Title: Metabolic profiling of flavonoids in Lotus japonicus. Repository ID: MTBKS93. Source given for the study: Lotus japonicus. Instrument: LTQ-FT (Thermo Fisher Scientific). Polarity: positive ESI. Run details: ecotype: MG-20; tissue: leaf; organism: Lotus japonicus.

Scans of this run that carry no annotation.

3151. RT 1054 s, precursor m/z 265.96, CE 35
249.09 100

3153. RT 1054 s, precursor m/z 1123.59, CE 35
994.54 8; 995.65 5; 1065.62 100; 1066.61 55; 1067.61 18; 1105.66 22; 1106.65 15; 1107.68 6

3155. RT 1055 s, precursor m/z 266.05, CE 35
249.02 100

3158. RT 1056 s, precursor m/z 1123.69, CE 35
994.58 7; 995.59 5; 1065.62 100; 1066.65 65; 1067.68 23; 1105.65 25; 1106.69 17; 1107.76 6

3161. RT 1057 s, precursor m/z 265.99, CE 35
249.01 100

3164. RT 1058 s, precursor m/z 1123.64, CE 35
994.64 7; 995.64 4; 1065.70 100; 1066.67 59; 1067.67 20; 1105.62 22; 1106.71 16; 1107.78 5

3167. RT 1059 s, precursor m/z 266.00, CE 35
249.08 100

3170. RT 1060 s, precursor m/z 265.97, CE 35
249.05 100

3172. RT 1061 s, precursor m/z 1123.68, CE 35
994.59 7; 995.60 5; 1065.62 100; 1066.62 58; 1067.61 20; 1105.64 23; 1106.66 16; 1107.78 5

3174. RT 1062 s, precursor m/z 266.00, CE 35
249.05 100

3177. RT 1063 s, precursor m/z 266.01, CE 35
249.04 100

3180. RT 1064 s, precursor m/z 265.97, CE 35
249.03 100

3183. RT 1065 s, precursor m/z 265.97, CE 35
249.02 100

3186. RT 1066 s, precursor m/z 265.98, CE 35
249.04 100

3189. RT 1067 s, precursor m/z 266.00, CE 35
248.41 7; 249.07 100

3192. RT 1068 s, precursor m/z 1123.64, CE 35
994.54 7; 1065.57 100; 1066.63 59; 1067.60 17; 1095.62 6; 1105.60 24; 1106.62 17; 1107.71 6

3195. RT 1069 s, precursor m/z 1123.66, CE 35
994.59 8; 995.56 6; 1037.64 5; 1065.63 100; 1066.63 60; 1067.65 18; 1095.58 5; 1105.58 24; 1106.71 15

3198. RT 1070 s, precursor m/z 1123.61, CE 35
994.56 8; 1037.58 4; 1065.63 100; 1066.67 59; 1067.77 16; 1105.68 23; 1106.65 15; 1107.72 7

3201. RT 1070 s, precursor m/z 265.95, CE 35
249.05 100

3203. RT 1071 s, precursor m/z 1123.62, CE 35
994.60 8; 995.66 4; 1037.77 4; 1065.64 100; 1066.63 62; 1067.71 20; 1105.67 27; 1106.69 13; 1107.61 6

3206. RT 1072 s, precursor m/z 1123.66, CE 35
994.62 8; 1037.61 4; 1065.66 100; 1066.63 59; 1067.65 19; 1105.70 24; 1106.66 15; 1107.77 5

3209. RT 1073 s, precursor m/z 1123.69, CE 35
994.52 8; 1065.62 100; 1066.70 64; 1067.77 19; 1105.60 22; 1106.62 15; 1107.83 5

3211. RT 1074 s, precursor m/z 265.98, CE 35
249.04 100

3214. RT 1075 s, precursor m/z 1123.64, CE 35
994.60 8; 995.66 4; 1065.62 100; 1066.67 55; 1067.66 17; 1105.66 23; 1106.66 14; 1107.78 5

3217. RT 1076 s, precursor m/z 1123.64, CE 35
994.57 7; 995.64 5; 1065.68 100; 1066.64 63; 1067.71 16; 1105.66 23; 1106.66 15; 1107.76 5

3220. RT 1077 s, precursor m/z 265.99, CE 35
248.99 100

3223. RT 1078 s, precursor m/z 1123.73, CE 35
994.59 8; 1037.68 5; 1065.60 100; 1066.65 67; 1067.66 17; 1105.68 22; 1106.62 15; 1107.72 6

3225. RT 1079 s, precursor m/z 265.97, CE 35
249.01 100

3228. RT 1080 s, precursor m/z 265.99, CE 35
249.06 100

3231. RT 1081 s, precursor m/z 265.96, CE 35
249.04 100

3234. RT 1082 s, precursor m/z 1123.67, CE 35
994.52 6; 995.59 4; 1065.65 100; 1066.66 66; 1067.64 19; 1105.67 28; 1106.66 17; 1107.79 6

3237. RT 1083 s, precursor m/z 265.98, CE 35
249.05 100

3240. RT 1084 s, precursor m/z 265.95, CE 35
249.03 100

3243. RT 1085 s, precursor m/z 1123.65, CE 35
994.56 6; 995.57 5; 1065.64 100; 1066.67 60; 1067.68 17; 1105.63 21; 1106.61 14; 1107.67 5

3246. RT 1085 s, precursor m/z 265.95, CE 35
248.43 8; 249.04 100

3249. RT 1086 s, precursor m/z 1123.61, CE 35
994.57 8; 995.53 4; 1037.57 4; 1065.58 100; 1066.58 72; 1067.61 20; 1105.63 25; 1106.61 18; 1107.74 6

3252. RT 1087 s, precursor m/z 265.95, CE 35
249.03 100

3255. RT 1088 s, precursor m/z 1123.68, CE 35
994.60 7; 995.57 4; 1065.68 100; 1066.65 62; 1067.73 18; 1105.70 22; 1106.70 14; 1107.79 6

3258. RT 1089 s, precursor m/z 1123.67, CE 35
994.58 7; 995.60 4; 1037.79 5; 1065.62 100; 1066.63 64; 1067.68 20; 1105.58 25; 1106.63 18; 1107.71 7

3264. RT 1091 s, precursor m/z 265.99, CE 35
249.02 100

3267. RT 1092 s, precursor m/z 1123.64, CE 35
994.59 7; 995.59 4; 1065.63 100; 1066.66 61; 1067.74 15; 1105.62 22; 1106.61 15

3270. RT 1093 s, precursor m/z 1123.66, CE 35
994.60 7; 995.64 6; 1065.63 100; 1066.65 62; 1067.65 19; 1095.58 4; 1105.65 24; 1106.64 13; 1107.73 6

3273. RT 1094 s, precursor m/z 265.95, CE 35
249.06 100

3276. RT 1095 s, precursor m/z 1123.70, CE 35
994.62 9; 995.62 5; 1037.65 4; 1065.65 100; 1066.66 60; 1067.63 20; 1105.62 24; 1106.69 17; 1107.79 5

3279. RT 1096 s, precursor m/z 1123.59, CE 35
994.55 8; 995.56 5; 1065.68 100; 1066.63 62; 1067.62 17; 1095.60 4; 1105.66 25; 1106.66 16; 1107.71 6

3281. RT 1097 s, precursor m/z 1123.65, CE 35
994.59 8; 995.66 5; 1037.60 5; 1065.64 100; 1066.66 66; 1067.66 19; 1105.66 23; 1106.65 16; 1107.71 7

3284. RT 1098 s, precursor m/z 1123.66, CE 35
994.57 7; 1065.62 100; 1066.68 61; 1067.77 18; 1105.68 21; 1106.65 14; 1107.77 6

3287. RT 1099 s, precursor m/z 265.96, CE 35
249.05 100

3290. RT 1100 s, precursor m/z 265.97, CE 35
249.07 100

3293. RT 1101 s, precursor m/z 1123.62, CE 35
994.65 6; 1037.61 4; 1065.61 100; 1066.66 61; 1067.77 15; 1095.68 4; 1105.63 23; 1106.60 15; 1107.77 5

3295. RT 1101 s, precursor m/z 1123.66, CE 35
994.59 6; 995.61 5; 1065.65 100; 1066.64 58; 1067.68 15; 1105.70 22; 1106.63 13; 1107.81 5

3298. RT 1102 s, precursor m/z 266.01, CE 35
248.46 7; 249.07 100

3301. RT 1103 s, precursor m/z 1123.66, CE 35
994.59 8; 995.65 5; 1037.71 5; 1065.63 100; 1066.67 62; 1067.67 22; 1095.76 4; 1105.76 24; 1106.71 14; 1107.82 5

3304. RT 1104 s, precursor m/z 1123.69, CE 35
994.58 8; 1037.69 5; 1065.65 100; 1066.62 61; 1067.63 21; 1105.64 24; 1106.71 15; 1107.69 4

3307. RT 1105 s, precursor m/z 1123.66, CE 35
994.57 7; 995.60 5; 1065.63 100; 1066.59 60; 1067.61 20; 1105.67 22; 1106.64 15; 1107.69 6

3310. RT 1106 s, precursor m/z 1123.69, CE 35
994.60 6; 995.60 4; 1065.70 100; 1066.60 61; 1067.67 20; 1105.71 25; 1106.69 16; 1107.79 6

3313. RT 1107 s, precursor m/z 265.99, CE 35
249.01 100

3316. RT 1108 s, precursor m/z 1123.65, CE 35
994.59 8; 1065.59 100; 1066.63 62; 1067.69 20; 1105.61 25; 1106.67 15; 1107.71 5

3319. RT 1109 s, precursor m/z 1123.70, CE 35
994.69 6; 995.63 5; 1065.65 100; 1066.63 62; 1067.73 22; 1105.63 22; 1106.63 15; 1107.76 4

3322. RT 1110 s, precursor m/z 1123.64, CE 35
863.45 4; 994.53 8; 995.59 6; 1065.62 100; 1066.63 62; 1067.61 18; 1105.62 24; 1106.68 14; 1107.68 5
